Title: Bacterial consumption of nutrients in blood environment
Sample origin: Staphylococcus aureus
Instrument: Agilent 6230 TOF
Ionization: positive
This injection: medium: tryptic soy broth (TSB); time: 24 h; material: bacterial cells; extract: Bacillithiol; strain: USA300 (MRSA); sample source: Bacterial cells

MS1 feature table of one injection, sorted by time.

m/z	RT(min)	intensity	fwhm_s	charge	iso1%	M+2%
126.063	14.07	6.7e3	255	-	-	-
267.121	14.07	5.9e3	11	-	-	-
369.241	14.11	5.9e3	38	-	-	-
90.057	14.12	1.1e4	82	-	-	-
271.050	14.12	9.3e3	14	-	-	-
403.325	14.16	1.3e4	14	-	-	-
285.091	14.16	9.8e3	21	-	-	-
218.092	14.17	6.0e3	20	-	-	-
391.788	14.17	6.0e3	14	-	-	-
233.076	14.19	1.0e4	20	-	-	-
226.192	14.19	6.7e3	9	-	-	-
393.303	14.21	8.6e3	19	-	-	-
184.058	14.22	1.0e4	36	-	-	-
279.100	14.22	6.5e3	9	-	-	-
132.109	14.24	1.2e4	111	-	-	-
195.071	14.24	6.7e3	19	-	-	-
245.070	14.26	8.9e3	14	-	-	-
322.195	14.29	1.4e4	96	-	-	-
350.331	14.29	7.7e3	46	-	-	-
245.124	14.29	6.0e3	12	-	-	-
268.254	14.31	7.2e3	10	-	-	-
237.192	14.31	7.1e3	8	-	-	-
184.032	14.34	1.5e4	28	-	-	-
305.139	14.34	6.0e3	5	-	-	-
205.161	14.41	1.3e4	12	2	28	-
128.571	14.44	1.0e4	69	-	-	-
178.127	14.44	9.4e3	10	-	-	-
218.097	14.44	8.0e3	13	2	46	-
184.038	14.46	1.6e4	11	-	-	-
365.177	14.46	7.1e3	122	-	-	-
129.555	14.46	6.7e3	202	-	-	-
217.042	14.46	5.9e3	64	-	-	-
231.117	14.47	6.3e3	22	-	-	-
383.154	14.49	2.4e4	124	-	-	-
224.183	14.49	7.6e3	17	-	-	-
144.119	14.49	6.1e3	58	-	-	-
199.136	14.51	1.2e4	45	-	-	-
270.109	14.51	7.6e3	7	-	-	-
360.330	14.51	7.5e3	128	-	-	-
293.182	14.51	6.3e3	600	-	-	-
